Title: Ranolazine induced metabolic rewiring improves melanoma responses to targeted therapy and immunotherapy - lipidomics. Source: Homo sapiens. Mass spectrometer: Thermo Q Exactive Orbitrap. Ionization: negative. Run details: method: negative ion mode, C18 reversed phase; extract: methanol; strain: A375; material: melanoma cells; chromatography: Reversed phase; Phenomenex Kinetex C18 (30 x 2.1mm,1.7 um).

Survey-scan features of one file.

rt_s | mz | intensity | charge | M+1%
11 | 606.0748 | 1.6e6 | - | -
12 | 134.8935 | 1.6e7 | - | -
12 | 306.0767 | 1.5e7 | 1 | 10
12 | 136.8906 | 6.4e6 | - | -
12 | 218.1030 | 4.6e6 | - | -
12 | 133.0131 | 3.8e6 | - | -
12 | 216.9281 | 2.2e6 | - | -
12 | 135.8936 | 1.9e6 | - | -
12 | 184.9849 | 1.8e6 | - | -
12 | 196.8943 | 1.1e6 | - | -
12 | 198.9173 | 1.1e6 | - | -
12 | 565.0481 | 1.0e6 | - | -
12 | 132.8991 | 7.4e5 | - | -
12 | 137.8907 | 7.2e5 | - | -
12 | 178.8835 | 7.1e5 | - | -
12 | 275.0176 | 3.9e5 | - | -
13 | 268.8011 | 2.3e7 | - | -
13 | 270.7982 | 1.5e7 | - | -
13 | 266.8040 | 1.4e7 | - | -
13 | 154.9273 | 6.2e6 | - | -
13 | 326.7598 | 5.2e6 | - | -
13 | 272.7952 | 5.0e6 | - | -
13 | 328.7568 | 4.4e6 | - | -
13 | 212.8864 | 3.2e6 | - | -
13 | 146.0448 | 3.2e6 | - | -
13 | 330.8014 | 2.5e6 | - | -
13 | 328.0587 | 2.4e6 | - | -
13 | 214.8835 | 2.2e6 | - | -
13 | 328.8044 | 2.2e6 | - | -
13 | 156.9243 | 2.1e6 | - | -
13 | 215.0324 | 1.6e6 | - | -
13 | 412.7864 | 1.3e6 | - | -
13 | 414.7836 | 1.3e6 | - | -
13 | 472.7420 | 1.2e6 | - | -
13 | 332.8462 | 1.1e6 | - | -
13 | 470.7449 | 1.0e6 | - | -
13 | 354.8279 | 1.0e6 | - | -
13 | 530.7008 | 9.8e5 | - | -
13 | 386.0173 | 8.5e5 | - | -
13 | 390.8048 | 8.1e5 | - | -
13 | 136.9165 | 8.0e5 | - | -
13 | 334.8432 | 7.6e5 | - | -
13 | 392.8020 | 7.3e5 | - | -
13 | 356.8251 | 6.1e5 | - | -
13 | 132.0291 | 6.0e5 | - | -
13 | 296.8691 | 4.6e5 | - | -
13 | 168.0269 | 4.3e5 | - | -
14 | 292.8457 | 7.9e6 | - | -
14 | 314.8932 | 6.7e6 | - | -
14 | 234.8686 | 6.0e6 | - | -
14 | 290.8487 | 5.9e6 | - | -
14 | 292.8278 | 5.4e6 | - | -
14 | 352.7834 | 5.4e6 | - | -
14 | 294.8246 | 5.1e6 | - | -
14 | 210.8419 | 4.4e6 | - | -
14 | 350.7864 | 4.3e6 | - | -
14 | 236.8657 | 4.0e6 | - | -
14 | 208.8448 | 3.8e6 | - | -
14 | 150.8856 | 3.8e6 | - | -
14 | 294.8424 | 3.7e6 | - | -
14 | 152.8826 | 3.7e6 | - | -
14 | 410.7420 | 3.4e6 | - | -
14 | 232.8895 | 2.8e6 | - | -
14 | 234.8866 | 2.7e6 | - | -
14 | 354.7804 | 2.7e6 | - | -
14 | 514.8105 | 2.5e6 | - | -
14 | 412.7391 | 2.4e6 | - | -
14 | 212.8390 | 2.4e6 | - | -
14 | 374.8488 | 2.3e6 | - | -
14 | 490.7661 | 2.2e6 | - | -
14 | 408.7450 | 2.1e6 | - | -
14 | 318.8870 | 2.1e6 | - | -
14 | 456.8516 | 2.0e6 | - | -
14 | 374.8308 | 1.9e6 | - | -
14 | 372.8517 | 1.7e6 | - | -
14 | 376.8278 | 1.7e6 | - | -
14 | 608.6807 | 1.7e6 | - | -
14 | 630.7283 | 1.6e6 | - | -
14 | 572.7695 | 1.6e6 | - | -
14 | 492.7631 | 1.6e6 | - | -
14 | 296.8217 | 1.5e6 | - | -
14 | 454.8550 | 1.5e6 | - | -
14 | 512.8135 | 1.4e6 | - | -
14 | 432.8072 | 1.3e6 | - | -
14 | 154.8797 | 1.3e6 | - | -
14 | 350.8034 | 1.2e6 | - | -
14 | 434.7864 | 1.2e6 | - | -
14 | 488.7691 | 1.1e6 | - | -
14 | 458.8492 | 1.0e6 | - | -
14 | 376.8457 | 9.5e5 | - | -
14 | 492.7452 | 9.0e5 | - | -
14 | 434.8044 | 8.9e5 | - | -
14 | 432.7896 | 8.8e5 | - | -
14 | 296.8395 | 8.8e5 | - | -
14 | 236.8836 | 8.5e5 | - | -
14 | 430.8104 | 8.2e5 | - | -
14 | 352.8003 | 8.1e5 | - | -
14 | 238.8629 | 6.6e5 | - | -
14 | 278.8587 | 6.4e5 | - | -
14 | 302.0664 | 6.3e5 | - | -
